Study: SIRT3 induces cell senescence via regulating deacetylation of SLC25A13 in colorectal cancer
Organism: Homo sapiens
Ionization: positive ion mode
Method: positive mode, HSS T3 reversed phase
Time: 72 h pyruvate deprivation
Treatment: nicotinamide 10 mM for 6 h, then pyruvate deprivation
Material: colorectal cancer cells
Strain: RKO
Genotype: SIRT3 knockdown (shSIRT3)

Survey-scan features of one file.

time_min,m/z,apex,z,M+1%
12.00,538.3840,4.4e5,-,-
12.01,542.3187,4.6e6,1,26
12.01,430.8857,2.2e6,-,-
12.01,432.8827,1.9e6,-,-
12.01,195.1005,1.4e6,-,-
12.01,227.1992,1.0e6,-,-
12.01,423.3552,4.7e5,-,-
12.01,84.0603,3.8e5,-,-
12.03,466.2902,3.4e6,-,-
12.03,500.2721,2.0e6,1,24
12.03,309.7732,1.6e6,-,-
12.03,590.3180,1.6e6,-,-
12.03,550.2873,6.6e5,-,-
12.03,336.3241,6.2e5,-,-
12.03,723.5361,5.7e5,-,-
12.03,706.5692,4.3e5,-,-
12.04,320.2541,1.2e6,-,-
12.04,299.2564,7.2e5,-,-
12.04,82.0528,5.9e5,-,-
12.04,178.0676,5.9e5,-,-
12.04,298.2724,4.6e5,-,-
12.04,526.3105,4.3e5,-,-
12.05,315.0430,2.9e6,1,20
12.05,399.3557,1.6e6,-,-
12.07,228.1946,1.1e6,-,-
12.07,226.1789,1.1e6,-,-
12.07,464.3107,7.1e5,-,-
12.08,330.8022,9.1e5,-,-
12.08,537.3717,4.4e5,-,-
12.08,831.5646,3.9e5,-,-
12.10,566.3183,3.0e6,1,41
12.10,223.9871,2.9e6,-,-
12.10,392.7300,6.6e5,-,-
12.10,740.5514,6.3e5,1,60
12.10,770.5049,6.0e5,-,-
12.10,132.0762,5.6e5,-,-
12.10,289.1369,5.3e5,-,-
12.10,299.6314,4.6e5,-,-
12.10,770.0558,3.8e5,-,-
12.11,89.5068,3.2e6,-,-
12.11,110.5215,3.1e6,-,-
12.11,182.9842,2.8e6,-,-
12.11,407.7535,2.2e6,2,39
12.11,798.5338,1.0e6,1,37
12.11,420.7611,9.9e5,-,-
12.11,111.5202,8.3e5,-,-
12.11,725.5533,7.5e5,-,-
12.11,158.1532,7.5e5,-,-
12.11,365.3182,7.3e5,-,-
12.11,178.9898,6.1e5,-,-
12.11,758.0577,5.7e5,-,-
12.11,195.9925,5.6e5,-,-
12.11,413.3216,4.8e5,-,-
12.11,436.2799,4.8e5,-,-
12.11,383.3286,4.4e5,-,-
12.11,86.9508,3.9e5,-,-
12.11,406.7454,3.8e5,-,-
12.11,724.4872,3.8e5,-,-
12.13,205.0160,3.1e6,-,-
12.13,109.0222,2.6e6,-,-
12.13,130.5327,1.0e6,-,-
12.13,393.7379,9.1e5,-,-
12.13,414.2337,8.6e5,-,-
12.13,330.3045,8.1e5,-,-
12.13,94.0451,7.7e5,-,-
12.13,330.2410,7.7e5,-,-
12.13,138.9946,7.4e5,-,-
12.13,130.5211,6.1e5,-,-
12.13,152.9941,5.2e5,-,-
12.13,99.5122,5.2e5,-,-
12.13,584.4695,5.0e5,-,-
12.13,209.1525,4.6e5,-,-
12.14,149.0226,3.3e6,-,-
12.14,529.3093,2.6e6,-,-
12.14,392.2519,2.2e6,-,-
12.14,279.1574,2.2e6,-,-
12.14,287.6314,8.8e5,-,-
12.14,196.0158,8.8e5,-,-
12.14,370.3299,8.7e5,-,-
12.14,163.9896,6.6e5,-,-
12.14,341.3031,6.3e5,-,-
12.14,121.0228,5.6e5,-,-
12.14,356.2917,5.5e5,-,-
12.14,680.5094,4.3e5,-,-
12.16,288.1974,5.1e6,1,17
12.16,677.4912,1.4e6,-,-
12.16,513.5327,1.3e6,1,41
12.16,184.9846,1.3e6,-,-
12.16,279.7629,1.2e6,-,-
12.16,169.9764,9.2e5,-,-
12.16,81.6177,7.4e5,-,-
12.16,158.9853,6.1e5,-,-
12.16,838.5451,5.8e5,-,-
12.16,120.0804,4.8e5,-,-
12.16,105.0697,4.6e5,-,-
12.16,785.6460,4.5e5,-,-
12.16,243.2093,4.4e5,-,-
12.16,77.9496,4.0e5,-,-
12.17,112.0177,5.2e6,-,-
12.17,139.9871,3.9e6,-,-
12.17,307.2612,3.8e6,1,22
12.17,338.2734,2.7e6,-,-
12.17,736.5715,2.6e6,-,-
12.17,111.5216,1.8e6,-,-
12.17,273.7629,1.6e6,-,-
12.17,109.5214,1.6e6,-,-
12.17,156.9899,1.4e6,-,-
12.17,772.6150,1.3e6,-,-
12.17,353.2962,1.2e6,2,54
12.17,181.0135,1.2e6,-,-
12.17,132.5306,1.2e6,-,-
12.17,771.5679,1.1e6,-,-
12.17,263.2354,9.8e5,-,-
12.17,769.5879,9.3e5,-,-
12.17,298.2726,8.2e5,-,-
12.17,693.5577,7.9e5,-,-
12.17,336.2760,7.4e5,-,-
12.17,465.3427,6.4e5,-,-
12.17,530.2846,6.2e5,-,-
12.17,209.0119,5.4e5,-,-
12.17,152.0559,4.2e5,-,-
12.18,351.2811,3.8e6,2,50
12.18,184.0721,3.3e6,-,-
12.18,770.6002,2.4e6,-,-
12.18,120.0251,2.1e6,-,-
12.18,141.9826,1.6e6,-,-
12.18,113.0165,1.2e6,-,-
12.18,770.5612,1.2e6,-,-
12.18,688.4868,1.2e6,1,47
12.18,112.5194,7.7e5,-,-
12.18,760.5080,7.6e5,-,-
12.18,738.5013,7.3e5,-,-
12.18,552.3995,6.5e5,-,-
12.18,135.1162,6.0e5,-,-
12.18,407.3434,5.8e5,-,-
12.18,183.0090,5.7e5,-,-
12.18,91.5046,5.4e5,-,-
12.18,78.1727,5.2e5,-,-
12.18,368.3141,4.8e5,-,-
12.18,365.2970,4.6e5,-,-
12.18,264.2670,4.5e5,-,-
12.18,538.3841,4.0e5,-,-
12.18,81.7287,3.6e5,-,-
12.18,80.5015,3.6e5,-,-
12.20,719.5729,5.0e6,1,35
12.20,766.5323,3.8e6,-,-
12.20,751.5406,2.2e6,-,-
12.20,255.2303,1.9e6,-,-
12.20,241.2260,1.7e6,-,-
12.20,586.3316,1.7e6,-,-
12.20,690.5383,1.4e6,-,-
12.20,90.5070,1.3e6,-,-
12.20,836.6079,1.1e6,-,-
12.20,792.5475,1.1e6,-,-
12.20,811.5975,9.4e5,-,-
12.20,496.4179,9.4e5,-,-
12.20,700.4864,8.8e5,1,44
12.20,350.3034,8.7e5,-,-
12.20,284.2931,8.4e5,-,-
12.20,729.5861,7.8e5,-,-
12.20,812.5386,7.0e5,-,-
12.20,346.2661,6.0e5,-,-
12.20,574.3833,6.0e5,-,-
12.20,545.3996,5.0e5,-,-
12.20,78.2852,4.2e5,-,-
12.21,716.5178,5.1e6,1,41
12.21,690.5023,3.5e6,1,40
12.21,676.4873,3.3e6,-,-
12.21,524.3684,2.8e6,1,37
12.21,87.3989,2.7e6,-,-
12.21,812.6108,2.3e6,-,-
12.21,742.5320,2.1e6,-,-
12.21,768.5841,2.0e6,-,-
12.21,837.5419,1.8e6,-,-
12.21,81.3924,1.7e6,-,-
12.21,313.2717,1.7e6,-,-
12.21,84.2844,1.6e6,-,-
12.21,506.3578,1.6e6,1,34
12.21,84.6184,1.5e6,-,-
12.21,87.3974,1.5e6,-,-
12.21,424.2797,1.5e6,-,-
12.21,774.5939,1.4e6,-,-
12.21,436.3530,1.1e6,-,-
12.21,81.1685,1.1e6,-,-
12.21,731.6004,1.0e6,-,-
12.21,78.1740,1.0e6,-,-
12.21,742.5690,9.9e5,1,56
12.21,714.5022,9.7e5,-,-
12.21,271.2856,9.3e5,-,-
12.21,84.2829,8.9e5,-,-
12.21,87.5089,7.5e5,-,-
12.21,78.2780,7.2e5,-,-
12.21,813.6782,6.3e5,-,-
12.21,800.6097,6.2e5,-,-
12.21,737.5751,5.6e5,-,-
12.21,779.5715,5.4e5,-,-
12.21,796.5759,4.9e5,-,-
12.21,650.4716,4.8e5,-,-
12.21,77.9500,4.6e5,-,-
12.21,84.7302,4.4e5,-,-
